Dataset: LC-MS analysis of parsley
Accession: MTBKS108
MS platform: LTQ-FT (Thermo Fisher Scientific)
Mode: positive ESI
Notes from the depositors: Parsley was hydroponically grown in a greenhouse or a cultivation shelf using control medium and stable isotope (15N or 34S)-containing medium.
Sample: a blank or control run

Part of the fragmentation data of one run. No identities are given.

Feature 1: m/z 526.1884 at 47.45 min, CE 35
Strong (>20%): 508.189 314.116
Weak (<20%): 479.895 371.246 368.689 440.845 485.220 511.972 322.000 331.049

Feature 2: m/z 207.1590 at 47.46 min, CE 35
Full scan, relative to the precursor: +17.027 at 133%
Strong (>20%): 151.049 133.073 145.063
Weak (<20%): 89.020 189.175 107.001 123.064 160.906 147.156

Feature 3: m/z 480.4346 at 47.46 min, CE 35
Strong (>20%): 462.011 463.218 223.072
Weak (<20%): 373.199 393.094 357.102 401.126 367.256 464.262 445.132 433.978 389.154 355.957 236.950 472.297 417.136 217.089 380.424 226.946 163.148 239.097

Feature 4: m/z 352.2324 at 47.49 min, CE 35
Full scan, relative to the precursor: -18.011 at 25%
Strong (>20%): 334.196 288.734
Weak (<20%): 131.002 329.103 112.894 124.958 335.275 100.915 306.381 123.019 121.050 316.376 141.130 327.891 188.046 155.124 310.840 295.205 189.085 278.241 215.229 268.975

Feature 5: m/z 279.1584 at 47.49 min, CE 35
Strong (>20%): 148.980 261.123 243.271 166.961 221.226 234.908
Weak (<20%): 236.892 193.007 201.126 237.964 133.007 178.096 93.115 232.731 209.197 181.134 196.884 249.078 169.156 187.101 121.019 131.123

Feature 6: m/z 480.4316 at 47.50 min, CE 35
Strong (>20%): 462.382 420.285 399.058 439.807
Weak (<20%): 363.330 448.734 403.353 406.672 436.938 444.833 453.218 340.000 308.194 235.238 387.924 251.078 423.518 277.332 465.066 225.128 393.097 142.957

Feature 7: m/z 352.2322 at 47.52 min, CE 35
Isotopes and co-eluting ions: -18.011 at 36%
Strong (>20%): 334.163
Weak (<20%): 293.060 278.061 316.808 138.860 100.865 123.060 335.277 141.063 230.997 307.909 169.146 328.776 305.980 270.837 131.144 125.027 307.206 112.920 137.068 311.257 165.115

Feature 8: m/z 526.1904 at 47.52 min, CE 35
Strong (>20%): 510.875 508.182 514.800 336.384 488.226 463.093 196.972 454.391 374.679 481.754 518.796 416.203
Weak (<20%): 505.886 469.275 480.920 422.938 294.311 421.373 491.243

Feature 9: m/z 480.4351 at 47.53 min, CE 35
Strong (>20%): 463.207 430.817 462.359 444.321 417.175 444.990
Weak (<20%): 434.991 400.171 433.126 308.087 309.309 173.134 421.830 260.217 149.152 403.016 460.156 233.095 197.073 285.180 327.168 168.962

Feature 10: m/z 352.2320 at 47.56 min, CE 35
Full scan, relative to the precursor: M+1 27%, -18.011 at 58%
Strong (>20%): 334.236 288.702 278.113
Weak (<20%): 131.061 141.087 122.952 125.134 314.177 254.849 113.140 139.109 155.073 311.226 335.315 316.327 110.904 257.029 159.147 270.105 342.840 282.210 319.986

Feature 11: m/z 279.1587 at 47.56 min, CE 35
Strong (>20%): 148.991 261.241 235.056 167.046
Weak (<20%): 251.308 200.879 233.016 243.297 237.859 219.211 147.119 208.794 175.041 159.120 203.085 237.169 263.015 188.939 183.008 195.204 107.103 125.132

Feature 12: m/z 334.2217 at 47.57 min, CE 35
Strong (>20%): 270.898 317.068 316.192 212.981 288.990
Weak (<20%): 288.288 252.994 285.308 193.221 111.065 299.305 123.016 292.758 151.085 152.967 145.119 304.161 139.019 144.152 302.911 269.297 297.947

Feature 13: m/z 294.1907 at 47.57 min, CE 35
Strong (>20%): 249.014
Weak (<20%): 276.044 231.064 277.035 230.203 123.157

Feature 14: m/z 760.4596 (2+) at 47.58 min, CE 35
Strong (>20%): 743.404
Weak (<20%): 742.484 707.647 1282.476 690.237 567.549 1106.388 355.307 654.766 500.670 448.336 1326.518 745.293 644.047 283.285 1291.468 699.080 939.075 588.836 566.818 1238.682 678.886

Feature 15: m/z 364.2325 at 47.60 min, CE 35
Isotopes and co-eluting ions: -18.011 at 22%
Strong (>20%): 346.224 169.095 347.039 122.997 300.984 201.127
Weak (<20%): 114.992 260.839 251.180 109.091 328.942 304.678 203.170 155.075 233.221 318.133 280.244 186.949 287.076 283.205 192.149 300.029

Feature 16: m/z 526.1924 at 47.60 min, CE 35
Strong (>20%): 508.288 500.143 481.530 339.118 485.453 360.074 221.828 283.097 427.708 452.513 494.091 414.795 437.337 482.173 491.013 467.722
Weak (<20%): 504.553

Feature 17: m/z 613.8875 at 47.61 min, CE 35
Strong (>20%): 588.592 384.801 418.419 578.210 298.980 539.530 493.150 357.184 342.110 403.057 498.250 243.893 484.946 482.572 395.389 595.148 457.119

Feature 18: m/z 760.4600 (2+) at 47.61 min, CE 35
Strong (>20%): 743.220
Weak (<20%): 676.756 699.144 721.190 729.871 1238.540 514.424 702.426 632.854 610.997 507.380 536.402 734.338 492.488 631.805 1106.375 559.319 588.824 390.698 498.261 249.156 506.472

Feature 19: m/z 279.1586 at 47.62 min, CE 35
Strong (>20%): 204.834 261.253 149.054
Weak (<20%): 166.958 233.105 243.302 221.095 201.092 251.013 237.252 202.241 209.133 238.248 191.230 223.157 203.119 235.145 168.818 173.106 252.186 262.246 206.985

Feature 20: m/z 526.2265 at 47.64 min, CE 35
Strong (>20%): 507.351 403.280 482.086 248.042 508.199 387.972 494.210 509.207 394.712 449.279 464.970 480.038 497.128
Weak (<20%): 461.400 447.929 288.322

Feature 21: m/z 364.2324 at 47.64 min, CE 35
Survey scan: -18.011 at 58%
Strong (>20%): 346.003 300.973 251.133 169.061 115.124 208.918 123.049 261.199
Weak (<20%): 127.084 267.011 354.960 201.197 296.932 215.079 323.779 283.103 316.682 109.097 117.080 195.052 331.160 304.299

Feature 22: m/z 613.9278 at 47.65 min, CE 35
Strong (>20%): 517.472 204.975 595.758 506.039 588.728 254.178 283.133 265.936 596.742 515.119 567.987

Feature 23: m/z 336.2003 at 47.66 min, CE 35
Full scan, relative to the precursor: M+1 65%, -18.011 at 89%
Strong (>20%): 319.015 123.072 318.306 290.825 115.056 261.082
Weak (<20%): 250.988 242.953 301.127 314.306 247.089 201.052 327.391 139.003 155.173 108.993 121.029 299.333 285.004 255.109 125.074 177.223

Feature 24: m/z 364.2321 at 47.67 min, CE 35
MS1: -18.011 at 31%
Strong (>20%): 346.157 347.073 122.986 301.154 115.035 318.764 305.214 250.986 233.196
Weak (<20%): 270.051 268.809 169.058 211.167 291.231 317.981 336.018 323.053 194.788 320.744 276.186 333.241 235.284

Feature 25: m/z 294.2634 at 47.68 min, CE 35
Strong (>20%): 249.052
Weak (<20%): 276.179 230.810 258.977 253.037 277.125 100.861

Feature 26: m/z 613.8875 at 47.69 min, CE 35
Strong (>20%): 439.455 451.073 283.214 595.407 409.413 572.995 548.602 485.273 377.211
Weak (<20%): 577.281

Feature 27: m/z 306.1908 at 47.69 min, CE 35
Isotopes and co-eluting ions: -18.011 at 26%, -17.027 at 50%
Strong (>20%): 288.951 288.042 243.049 260.171 265.012 271.012 186.800 252.853
Weak (<20%): 282.889 291.991 261.141 270.095 256.780 273.920 236.957 96.998 168.982 106.861 264.095 157.076 249.071 190.115

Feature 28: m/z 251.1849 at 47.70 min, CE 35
Strong (>20%): 116.950 233.048 174.929 193.090
Weak (<20%): 209.026 205.010 195.165 209.892 122.891 191.071 172.975 114.992 111.109 177.074 78.979 228.011 233.798 187.113 168.819 222.082 133.108

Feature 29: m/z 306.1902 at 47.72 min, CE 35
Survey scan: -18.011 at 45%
Strong (>20%): 289.131 243.137 270.725 186.978 169.120 260.887 265.058 229.168 246.981 171.102 257.155
Weak (<20%): 286.250 164.993 297.116 262.277 124.908 150.843 205.942 119.080 111.028 152.050 205.076

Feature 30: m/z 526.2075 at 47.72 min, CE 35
Strong (>20%): 482.843 508.354 486.154 358.829 272.053 305.904 481.466 223.167 507.676 506.060 264.888 479.770 509.777 439.362 480.462 494.494
Weak (<20%): 437.887 455.164 462.950 498.333 484.654 422.127

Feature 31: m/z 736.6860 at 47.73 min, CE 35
Strong (>20%): 253.860 682.559 687.036 549.960 696.356 655.240 690.354
Weak (<20%): 374.906

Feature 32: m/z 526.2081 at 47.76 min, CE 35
Strong (>20%): 309.749 346.427 508.154 507.101 481.227 511.007 483.099 437.699 480.229 490.584 160.901 454.174 468.404 488.060 484.712 350.395 502.943 370.728 314.047 456.993 464.395 421.321

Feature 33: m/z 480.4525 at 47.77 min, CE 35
Strong (>20%): 462.078 463.133 249.962 271.164 382.048 208.954 347.267
Weak (<20%): 421.373 385.191 438.952 296.034 391.351 281.161 417.393 464.948 239.006 253.009 436.448 346.133 464.314 168.885 365.268

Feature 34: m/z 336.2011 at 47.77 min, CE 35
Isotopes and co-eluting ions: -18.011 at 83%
Strong (>20%): 318.848 123.010 318.054 300.681 290.770 260.898 251.136
Weak (<20%): 272.964 169.135 115.026 267.153 254.961 108.948 249.101 239.046 100.940 124.829 291.932 238.189 143.072 165.180 168.059

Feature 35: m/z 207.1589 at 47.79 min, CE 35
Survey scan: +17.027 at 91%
Strong (>20%): 150.973 132.976 145.088
Weak (<20%): 88.992 189.097 106.995 179.044 101.018 163.065 160.961 123.034 191.092

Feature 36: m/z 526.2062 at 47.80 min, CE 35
Strong (>20%): 507.953 494.658 509.469 467.105 480.871 387.403 487.994 480.156
Weak (<20%): 411.973 503.209 490.251 427.354 296.250 483.209 403.041 379.385

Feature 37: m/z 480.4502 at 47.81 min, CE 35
Strong (>20%): 462.214 444.180 445.131 423.154 349.172 434.253 405.255 419.027 333.296 384.393 235.952 463.216 138.986
Weak (<20%): 306.084 242.152 427.489 169.088 345.050 353.141 195.058 329.358 192.906

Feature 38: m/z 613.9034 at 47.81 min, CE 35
Strong (>20%): 595.828 597.272 586.177 551.745 440.306 411.004 543.351

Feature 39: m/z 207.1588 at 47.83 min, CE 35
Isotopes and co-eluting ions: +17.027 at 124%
Strong (>20%): 151.040 133.091 145.028 88.949
Weak (<20%): 189.085 166.120 106.953 100.930 122.898

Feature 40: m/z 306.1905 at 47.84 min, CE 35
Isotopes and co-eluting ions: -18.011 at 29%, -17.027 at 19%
Strong (>20%): 288.197 289.076 242.991 265.060 260.888
Weak (<20%): 246.190 270.990 214.944 259.895 115.121 262.233 228.973 168.987 171.989 275.878 110.855 177.029 142.866 171.095 119.111 277.883 257.224

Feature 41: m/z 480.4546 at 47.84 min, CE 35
Strong (>20%): 179.112 463.293 444.090 293.057 155.004 448.713 392.360 344.671 422.935 280.185 421.696 444.702 434.423 222.870 407.005 149.151 464.844 462.363 309.349 435.445 378.281 438.078

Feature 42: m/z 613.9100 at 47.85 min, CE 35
Strong (>20%): 596.235 580.923 251.318 598.872 568.162 407.652 268.215
Weak (<20%): 426.824 516.144 499.395 549.266 597.233 357.133 576.385 281.325

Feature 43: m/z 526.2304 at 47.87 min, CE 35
Strong (>20%): 457.859 511.079 490.110 201.103 436.340 466.558 221.174 510.421 289.098 251.879 495.089 327.046 480.981 378.281
Weak (<20%): 264.254 463.045 491.082 507.934

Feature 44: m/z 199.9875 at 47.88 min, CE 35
Strong (>20%): 158.851
Weak (<20%): 182.120 181.039

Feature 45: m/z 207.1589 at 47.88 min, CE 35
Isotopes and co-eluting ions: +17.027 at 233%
Strong (>20%): 151.055 133.069 145.051 89.009
Weak (<20%): 189.089 165.932 100.902 165.006 106.965 191.037

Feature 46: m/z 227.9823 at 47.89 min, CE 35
Strong (>20%): 186.964
Weak (<20%): 210.205 209.166 211.143 193.121 168.912

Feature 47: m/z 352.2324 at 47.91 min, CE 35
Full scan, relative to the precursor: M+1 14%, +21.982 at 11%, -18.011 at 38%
Strong (>20%): 334.313 289.018 278.034 131.034 123.066 288.251 112.873 254.977 138.981
Weak (<20%): 179.174 335.304 224.134 220.967 258.305 324.196 308.105 229.950 182.795 306.818 316.098 223.068 230.841

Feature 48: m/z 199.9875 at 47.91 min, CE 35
Strong (>20%): 158.845
Weak (<20%): 182.036 110.976 164.089 122.005 112.087 98.036 80.874

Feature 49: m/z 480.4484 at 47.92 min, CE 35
Strong (>20%): 151.049 393.043 445.144 462.285 463.253 421.357 444.333 391.748 223.228 463.980 242.882 453.244 182.984 427.425
Weak (<20%): 399.352 406.472 418.496 354.998 335.283 336.010 437.867 375.655

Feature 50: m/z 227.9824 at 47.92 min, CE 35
Strong (>20%): 186.890
Weak (<20%): 210.056 209.068 211.108 191.188 109.127 149.052 126.973

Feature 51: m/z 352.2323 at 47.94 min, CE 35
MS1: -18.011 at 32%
Strong (>20%): 288.860 334.226
Weak (<20%): 122.870 112.902 316.251 310.707 179.138 332.408 321.200 180.976 274.931 131.095 317.249 225.911 270.932 136.981 124.914 296.029 306.027 140.974 308.134 203.087

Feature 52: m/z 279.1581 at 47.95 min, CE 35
Strong (>20%): 204.966 149.017 261.211
Weak (<20%): 221.262 233.133 235.045 201.060 236.982 167.141 180.974 219.054 161.057 163.058 222.972 245.995 202.136 262.144 243.198 263.159

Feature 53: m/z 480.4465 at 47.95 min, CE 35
Strong (>20%): 462.430 434.372 195.107 421.391 444.385
Weak (<20%): 145.074 418.117 439.536 392.943 173.182 463.174 239.036 435.317 279.142 318.913 451.858 436.354 223.021 257.801 461.677 399.375 426.286

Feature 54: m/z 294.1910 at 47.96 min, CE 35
Strong (>20%): 249.033
Weak (<20%): 276.236 230.984 173.051 277.094 123.100 253.108 101.046

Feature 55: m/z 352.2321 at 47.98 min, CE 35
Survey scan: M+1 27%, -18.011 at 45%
Strong (>20%): 334.146 131.018 289.185
Weak (<20%): 139.047 122.851 112.993 179.129 281.930 254.767 329.272 230.243 230.871 335.415 111.122 181.135 120.999 305.858 101.062 209.974 184.914 286.771 265.252

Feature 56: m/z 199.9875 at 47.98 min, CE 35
Strong (>20%): 158.933
Weak (<20%): 182.064 122.111 111.128 82.908

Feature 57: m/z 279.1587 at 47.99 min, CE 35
Strong (>20%): 204.921 261.180 149.021
Weak (<20%): 166.995 233.110 221.247 204.243 243.144 238.052 201.141 262.712 192.957 219.072 218.218 223.154 220.053 236.247 131.074 110.877 173.089 211.178

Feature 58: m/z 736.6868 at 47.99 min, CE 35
Strong (>20%): 718.557 419.320 719.643
Weak (<20%): 683.234 700.495 477.132 643.111

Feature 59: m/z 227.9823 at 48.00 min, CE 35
Strong (>20%): 186.859
Weak (<20%): 209.261 210.160 169.160 211.116 170.139 193.245 192.011

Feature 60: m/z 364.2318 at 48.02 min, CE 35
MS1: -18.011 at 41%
Strong (>20%): 346.182 300.830 347.074 169.082 319.120 123.059 250.988
Weak (<20%): 226.996 114.947 164.937 240.964 318.287 329.044 143.122 155.171 354.892 156.998 202.983 266.004 110.971 124.993 233.127

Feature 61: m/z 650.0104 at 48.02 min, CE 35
Strong (>20%): 631.410 626.405 375.937 470.499 609.130 371.774
Weak (<20%): 614.008 540.114 568.311 491.921

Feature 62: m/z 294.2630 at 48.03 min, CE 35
Strong (>20%): 248.981
Weak (<20%): 276.140 123.038 258.799 277.067 252.947 253.939

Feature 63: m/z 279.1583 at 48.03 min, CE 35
Strong (>20%): 204.924 148.976 261.194
Weak (<20%): 200.945 167.016 221.154 237.995 237.074 225.043 243.236 219.242 258.058 220.102 191.000 122.863 192.975 175.206 263.258 235.150 207.095 233.056
